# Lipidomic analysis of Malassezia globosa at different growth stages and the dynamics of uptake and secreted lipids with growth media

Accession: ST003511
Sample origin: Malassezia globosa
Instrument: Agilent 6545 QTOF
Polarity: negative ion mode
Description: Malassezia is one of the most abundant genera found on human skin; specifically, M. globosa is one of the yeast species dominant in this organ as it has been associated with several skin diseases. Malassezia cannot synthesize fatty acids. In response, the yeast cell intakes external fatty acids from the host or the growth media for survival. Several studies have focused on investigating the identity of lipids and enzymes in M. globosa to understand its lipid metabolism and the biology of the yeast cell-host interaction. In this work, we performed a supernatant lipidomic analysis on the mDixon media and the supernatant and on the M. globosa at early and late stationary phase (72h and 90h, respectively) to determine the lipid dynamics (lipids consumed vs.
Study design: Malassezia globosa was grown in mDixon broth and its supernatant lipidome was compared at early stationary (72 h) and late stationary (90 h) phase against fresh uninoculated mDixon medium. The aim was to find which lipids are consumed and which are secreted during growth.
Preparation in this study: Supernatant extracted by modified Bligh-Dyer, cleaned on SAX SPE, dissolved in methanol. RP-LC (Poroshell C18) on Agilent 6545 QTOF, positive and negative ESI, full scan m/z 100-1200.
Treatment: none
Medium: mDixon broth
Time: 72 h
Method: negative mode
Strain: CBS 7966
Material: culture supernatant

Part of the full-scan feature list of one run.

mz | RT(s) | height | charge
849.569 | 121 | 1.5e3 | 1
880.580 | 121 | 1.4e3 | -
529.149 | 121 | 9.8e2 | -
554.302 | 121 | 9.7e2 | -
489.304 | 121 | 2.2e3 | -
489.185 | 121 | 2.0e3 | 1
482.302 | 121 | 1.6e3 | -
509.291 | 121 | 1.5e3 | -
713.520 | 121 | 1.5e3 | 1
879.581 | 121 | 1.3e3 | -
549.292 | 121 | 1.3e3 | -
497.293 | 121 | 1.1e3 | -
207.012 | 121 | 1.0e3 | -
294.183 | 121 | 9.6e2 | -
528.302 | 121 | 9.1e2 | -
506.296 | 122 | 2.4e3 | -
327.182 | 122 | 2.3e3 | 1
533.294 | 122 | 2.0e3 | 1
508.294 | 122 | 1.9e3 | -
851.570 | 122 | 1.8e3 | -
1182.862 | 122 | 1.8e3 | -
553.298 | 122 | 1.7e3 | -
462.293 | 122 | 1.6e3 | -
448.308 | 122 | 1.6e3 | 1
826.591 | 122 | 1.5e3 | -
425.260 | 122 | 1.5e3 | 1
491.211 | 122 | 1.3e3 | -
524.288 | 122 | 1.1e3 | -
511.295 | 122 | 1.0e3 | -
667.464 | 122 | 1.0e3 | 1
840.605 | 122 | 1.0e3 | -
550.291 | 122 | 2.3e3 | -
321.212 | 122 | 1.9e3 | -
1219.836 | 122 | 1.5e3 | 1
397.228 | 122 | 1.4e3 | -
1209.856 | 122 | 1.2e3 | 1
368.245 | 122 | 1.1e3 | -
548.305 | 122 | 1.1e3 | -
881.582 | 122 | 1.0e3 | -
473.267 | 122 | 1.0e3 | -
1312.286 | 122 | 1.0e3 | -
441.255 | 122 | 9.8e2 | -
461.290 | 122 | 9.7e2 | -
459.273 | 122 | 2.2e3 | 1
303.201 | 122 | 2.0e3 | -
1253.865 | 122 | 1.8e3 | 1
527.300 | 122 | 1.6e3 | -
1213.819 | 122 | 1.6e3 | 1
477.286 | 122 | 1.5e3 | -
831.559 | 122 | 1.4e3 | -
577.303 | 122 | 1.3e3 | -
555.298 | 122 | 1.3e3 | -
542.297 | 122 | 1.3e3 | -
593.293 | 122 | 1.2e3 | -
835.574 | 122 | 1.2e3 | 1
1252.865 | 122 | 1.2e3 | -
532.297 | 122 | 1.2e3 | -
525.287 | 122 | 1.1e3 | -
845.500 | 122 | 9.4e2 | -
313.165 | 123 | 1.8e3 | -
504.300 | 123 | 1.6e3 | -
341.199 | 123 | 1.6e3 | -
689.447 | 123 | 1.4e3 | -
549.302 | 123 | 1.4e3 | -
491.182 | 123 | 1.3e3 | 1
395.264 | 123 | 1.1e3 | -
510.294 | 123 | 1.0e3 | -
1628.094 | 123 | 1.0e3 | 1
521.293 | 123 | 9.5e2 | -
275.169 | 123 | 2.2e3 | -
381.233 | 123 | 2.2e3 | -
518.350 | 123 | 1.8e3 | -
705.469 | 123 | 1.4e3 | -
115.921 | 123 | 1.3e3 | -
878.583 | 123 | 9.6e2 | -
457.274 | 123 | 1.8e3 | 1
852.599 | 123 | 1.5e3 | -
525.154 | 123 | 9.9e2 | -
449.246 | 124 | 1.8e3 | -
116.025 | 124 | 1.6e3 | -
177.016 | 124 | 1.1e3 | -
369.265 | 124 | 1.1e3 | -
132.923 | 124 | 9.8e2 | -
157.015 | 125 | 1.1e3 | -
343.285 | 126 | 1.2e3 | -
523.303 | 126 | 1.0e3 | -
134.877 | 129 | 1.0e3 | -
447.314 | 130 | 1.6e3 | -
175.022 | 130 | 1.2e3 | -
177.017 | 130 | 9.5e2 | -
221.800 | 132 | 1.9e3 | -
284.224 | 132 | 2.0e3 | 1
155.874 | 133 | 1.2e3 | -
335.243 | 134 | 1.7e3 | -
358.240 | 135 | 2.3e3 | 1
449.328 | 135 | 1.2e3 | -
171.831 | 137 | 1.7e3 | -
243.197 | 138 | 1.2e3 | -
157.871 | 139 | 1.2e3 | -
182.921 | 140 | 9.1e2 | -
116.025 | 142 | 1.6e3 | -
177.017 | 142 | 1.2e3 | -
146.965 | 142 | 1.1e3 | -
233.010 | 142 | 9.7e2 | -
284.268 | 142 | 1.2e3 | -
1053.869 | 142 | 1.0e3 | -
271.228 | 145 | 1.9e3 | -
243.198 | 146 | 1.3e3 | -
109.041 | 146 | 1.3e3 | -
175.022 | 146 | 1.1e3 | -
218.033 | 147 | 8.9e2 | -
105.017 | 148 | 1.3e3 | -
163.908 | 150 | 1.3e3 | -
223.021 | 150 | 1.1e3 | -
207.010 | 150 | 9.5e2 | -
293.179 | 151 | 1.1e3 | -
366.267 | 151 | 9.1e2 | -
463.345 | 153 | 8.9e2 | -
201.023 | 154 | 1.1e3 | -
895.606 | 154 | 1.1e3 | -
121.041 | 154 | 1.1e3 | -
175.003 | 156 | 1.2e3 | -
176.020 | 156 | 1.3e3 | -
156.014 | 156 | 8.9e2 | -
132.013 | 157 | 2.3e3 | -
955.971 | 158 | 1.7e3 | -
248.024 | 160 | 1.0e3 | -
163.908 | 160 | 1.1e3 | -
243.198 | 161 | 1.6e3 | -
127.897 | 161 | 9.3e2 | -
175.004 | 162 | 1.2e3 | -
160.009 | 163 | 9.6e2 | -
360.256 | 163 | 1.4e3 | -
177.017 | 163 | 1.1e3 | -
1055.866 | 164 | 1.5e3 | -
220.027 | 164 | 1.2e3 | -
247.025 | 164 | 9.8e2 | -
157.015 | 167 | 1.4e3 | -
466.291 | 169 | 1.2e3 | -
119.025 | 170 | 1.2e3 | -
225.795 | 170 | 9.9e2 | -
177.016 | 171 | 1.1e3 | -
463.289 | 172 | 1.3e3 | -
146.966 | 173 | 1.2e3 | -
173.829 | 173 | 9.4e2 | -
311.170 | 173 | 2.1e3 | -
109.041 | 173 | 1.3e3 | -
487.268 | 173 | 1.2e3 | -
384.255 | 173 | 1.2e3 | -
219.029 | 175 | 1.2e3 | -
179.014 | 175 | 9.0e2 | -
167.836 | 176 | 1.8e3 | -
113.002 | 177 | 9.8e2 | -
223.797 | 183 | 1.6e3 | -
369.277 | 183 | 1.2e3 | -
121.041 | 183 | 1.1e3 | -
361.260 | 184 | 9.4e2 | -
246.027 | 184 | 9.0e2 | -
249.021 | 185 | 9.2e2 | -
854.581 | 185 | 1.8e3 | 1
342.266 | 185 | 1.2e3 | -
161.004 | 185 | 1.0e3 | -
109.041 | 186 | 1.5e3 | -
1053.868 | 188 | 1.0e3 | -
255.234 | 188 | 9.1e2 | -
339.201 | 189 | 2.3e3 | 1
187.003 | 190 | 1.1e3 | -
257.213 | 190 | 1.1e3 | -
130.997 | 191 | 1.5e3 | -
174.007 | 191 | 8.9e2 | -
157.871 | 192 | 1.0e3 | -
182.922 | 193 | 1.2e3 | -
249.022 | 195 | 9.7e2 | -
223.798 | 196 | 1.3e3 | -
105.017 | 197 | 1.1e3 | -
269.213 | 197 | 1.0e3 | -
219.029 | 198 | 1.3e3 | -
297.245 | 198 | 1.1e3 | -
176.020 | 198 | 1.1e3 | -
386.271 | 199 | 2.3e3 | 1
140.025 | 199 | 1.0e3 | -
324.256 | 199 | 1.9e3 | -
339.328 | 199 | 1.1e3 | -
177.017 | 199 | 1.1e3 | -
114.936 | 200 | 1.1e3 | -
116.025 | 201 | 1.1e3 | -
107.025 | 201 | 1.6e3 | -
295.229 | 201 | 1.1e3 | -
187.004 | 202 | 1.0e3 | -
130.041 | 204 | 8.9e2 | -
201.022 | 205 | 9.9e2 | -
375.292 | 205 | 9.7e2 | -
221.025 | 205 | 9.9e2 | -
421.298 | 206 | 1.3e3 | 1
160.008 | 206 | 9.1e2 | -
149.004 | 206 | 9.6e2 | -
248.025 | 207 | 1.1e3 | -
146.965 | 207 | 9.3e2 | -
155.874 | 209 | 1.5e3 | -
395.293 | 209 | 1.1e3 | -
247.026 | 210 | 1.0e3 | -
134.877 | 210 | 8.9e2 | -
174.008 | 210 | 8.9e2 | -
104.997 | 211 | 9.2e2 | -
368.283 | 213 | 1.1e3 | -
178.017 | 213 | 8.9e2 | -
336.256 | 214 | 2.1e3 | -
337.258 | 214 | 9.0e2 | -
218.032 | 215 | 9.2e2 | -
220.028 | 216 | 1.1e3 | -
247.024 | 216 | 9.3e2 | -
435.313 | 216 | 2.2e3 | -
221.800 | 217 | 1.2e3 | -
147.008 | 217 | 9.1e2 | -
160.009 | 218 | 1.0e3 | -
132.013 | 219 | 1.8e3 | -
161.005 | 219 | 1.3e3 | -
206.015 | 219 | 8.9e2 | -
362.272 | 219 | 1.6e3 | -
175.023 | 219 | 1.1e3 | -
249.021 | 220 | 9.0e2 | -
107.025 | 221 | 1.8e3 | -
106.041 | 222 | 9.5e2 | -
338.252 | 224 | 1.8e3 | -
295.229 | 224 | 1.3e3 | -
399.274 | 224 | 9.7e2 | -
370.214 | 224 | 9.2e2 | -
268.266 | 225 | 1.3e3 | -
397.234 | 225 | 1.2e3 | -
475.096 | 225 | 1.2e3 | -
565.303 | 225 | 1.1e3 | -
174.024 | 225 | 8.9e2 | -
375.251 | 225 | 1.3e3 | -
426.265 | 225 | 1.3e3 | -
265.148 | 225 | 9.5e2 | -
400.270 | 225 | 1.8e3 | -
109.041 | 225 | 1.3e3 | -
625.519 | 225 | 1.3e3 | -
293.178 | 225 | 9.4e2 | -
626.523 | 225 | 9.1e2 | -
356.263 | 226 | 1.7e3 | -
426.250 | 226 | 1.5e3 | -
473.097 | 226 | 1.4e3 | 1
348.231 | 226 | 1.2e3 | -
380.243 | 226 | 1.0e3 | 1
451.308 | 226 | 1.8e3 | -
129.021 | 227 | 1.2e3 | -
179.014 | 231 | 9.1e2 | -
105.017 | 232 | 9.7e2 | -
295.229 | 232 | 1.9e3 | -
174.828 | 233 | 1.7e3 | -
175.022 | 233 | 1.2e3 | -
247.025 | 235 | 9.2e2 | -
138.860 | 236 | 9.2e2 | -
180.924 | 237 | 9.9e2 | -
201.022 | 238 | 1.1e3 | -
284.269 | 239 | 1.0e3 | -
879.611 | 240 | 9.5e2 | 1
247.023 | 240 | 1.0e3 | -
121.041 | 242 | 1.1e3 | -
155.874 | 242 | 1.2e3 | -
1055.865 | 242 | 1.0e3 | -
114.936 | 242 | 8.9e2 | -
264.966 | 243 | 8.9e2 | -
473.286 | 244 | 1.7e3 | 1
219.028 | 244 | 1.0e3 | -
157.872 | 245 | 1.0e3 | -
297.226 | 246 | 1.5e3 | -
385.241 | 246 | 2.0e3 | -
387.237 | 247 | 1.4e3 | 1
343.231 | 247 | 1.0e3 | -
225.223 | 247 | 1.5e3 | -
384.243 | 247 | 1.3e3 | -
175.004 | 249 | 1.2e3 | -
219.029 | 249 | 1.1e3 | -
221.801 | 249 | 1.2e3 | -
326.190 | 249 | 9.0e2 | -
221.023 | 250 | 1.2e3 | -
177.016 | 253 | 1.4e3 | -
315.255 | 253 | 1.5e3 | -
501.110 | 254 | 9.2e2 | -
175.021 | 254 | 1.4e3 | -
426.286 | 254 | 1.1e3 | -
406.259 | 255 | 1.7e3 | -
364.268 | 255 | 1.3e3 | -
155.874 | 255 | 1.1e3 | -
382.279 | 255 | 1.0e3 | -
423.250 | 255 | 9.2e2 | -
187.004 | 255 | 1.1e3 | -
401.268 | 255 | 1.2e3 | -
499.113 | 256 | 1.1e3 | -
104.997 | 256 | 9.7e2 | -
284.268 | 256 | 1.1e3 | -
452.284 | 257 | 8.9e2 | -
805.986 | 257 | 1.3e3 | -
129.021 | 258 | 1.3e3 | -
130.000 | 259 | 1.0e3 | -
359.282 | 260 | 1.1e3 | -
161.004 | 261 | 9.8e2 | -
112.006 | 262 | 1.1e3 | -
247.024 | 263 | 1.1e3 | -
220.027 | 264 | 1.1e3 | -
119.025 | 265 | 1.5e3 | -
327.274 | 266 | 9.8e2 | -
163.908 | 268 | 8.9e2 | -
130.041 | 268 | 9.6e2 | -
218.032 | 269 | 1.2e3 | -
157.872 | 270 | 1.3e3 | -
247.027 | 271 | 8.9e2 | -
146.965 | 273 | 1.1e3 | -
121.041 | 275 | 9.3e2 | -
105.017 | 277 | 1.0e3 | -
247.026 | 279 | 1.1e3 | -
174.024 | 280 | 1.3e3 | -
130.997 | 281 | 1.5e3 | -
146.012 | 282 | 9.6e2 | -
249.021 | 282 | 1.4e3 | -
132.019 | 283 | 8.9e2 | -
174.007 | 284 | 1.6e3 | -
223.798 | 285 | 1.4e3 | -
186.007 | 285 | 9.1e2 | -
155.874 | 287 | 1.3e3 | -
161.004 | 287 | 1.1e3 | -
839.588 | 288 | 1.8e3 | -
130.996 | 288 | 1.7e3 | -
130.000 | 288 | 1.2e3 | -
218.032 | 290 | 1.3e3 | -
149.004 | 290 | 9.6e2 | -
146.012 | 293 | 1.0e3 | -
247.025 | 294 | 1.1e3 | -
233.009 | 295 | 1.2e3 | -
220.028 | 295 | 1.1e3 | -
221.024 | 296 | 9.6e2 | -
113.002 | 297 | 1.2e3 | -
104.021 | 297 | 9.2e2 | -
838.583 | 297 | 1.1e3 | -
186.007 | 298 | 9.1e2 | -
352.287 | 299 | 1.6e3 | -
119.025 | 299 | 1.3e3 | -
116.026 | 300 | 1.5e3 | -
414.302 | 300 | 1.1e3 | -
249.021 | 301 | 1.4e3 | -
182.989 | 301 | 1.1e3 | -
157.871 | 301 | 1.1e3 | -
218.032 | 301 | 1.1e3 | -
105.017 | 305 | 1.0e3 | -
138.859 | 305 | 9.1e2 | -
255.234 | 307 | 9.0e2 | -
175.021 | 309 | 1.3e3 | -
219.029 | 310 | 1.6e3 | -
249.021 | 310 | 1.4e3 | -
178.016 | 313 | 9.1e2 | -
286.249 | 314 | 1.1e3 | -
220.028 | 314 | 9.7e2 | -
163.907 | 314 | 9.0e2 | -
174.828 | 315 | 1.7e3 | -
177.018 | 315 | 1.0e3 | -
177.016 | 316 | 1.1e3 | -
207.010 | 316 | 9.4e2 | -
247.024 | 317 | 1.3e3 | -
302.223 | 318 | 1.1e3 | -
104.021 | 320 | 1.1e3 | -
130.000 | 322 | 1.3e3 | -
955.971 | 324 | 1.8e3 | -
177.017 | 324 | 1.1e3 | -
223.797 | 325 | 1.2e3 | -
221.024 | 328 | 1.1e3 | -
146.966 | 328 | 9.7e2 | -
105.017 | 329 | 1.3e3 | -
247.025 | 333 | 1.1e3 | -
167.836 | 335 | 1.6e3 | -
107.025 | 336 | 1.4e3 | -
119.025 | 336 | 1.1e3 | -
109.041 | 337 | 1.8e3 | -
221.023 | 338 | 1.2e3 | -
155.874 | 339 | 1.4e3 | -
221.801 | 339 | 9.4e2 | -
339.328 | 339 | 9.2e2 | -
174.828 | 340 | 1.7e3 | -
175.004 | 340 | 1.9e3 | -
245.030 | 340 | 9.6e2 | -
174.007 | 341 | 1.4e3 | -
104.997 | 341 | 1.1e3 | -
218.929 | 341 | 9.5e2 | -
246.027 | 341 | 1.3e3 | -
113.004 | 344 | 1.2e3 | -
233.009 | 344 | 1.3e3 | -
231.012 | 344 | 9.1e2 | -
249.021 | 345 | 1.5e3 | -
190.019 | 346 | 9.1e2 | -
246.027 | 347 | 1.3e3 | -
227.202 | 347 | 9.1e2 | -
147.009 | 347 | 1.5e3 | -
146.012 | 348 | 9.5e2 | -
116.026 | 349 | 1.3e3 | -
180.924 | 350 | 9.1e2 | -
293.179 | 351 | 9.8e2 | -
113.003 | 353 | 1.6e3 | -
104.021 | 353 | 9.5e2 | -
115.921 | 354 | 1.0e3 | -
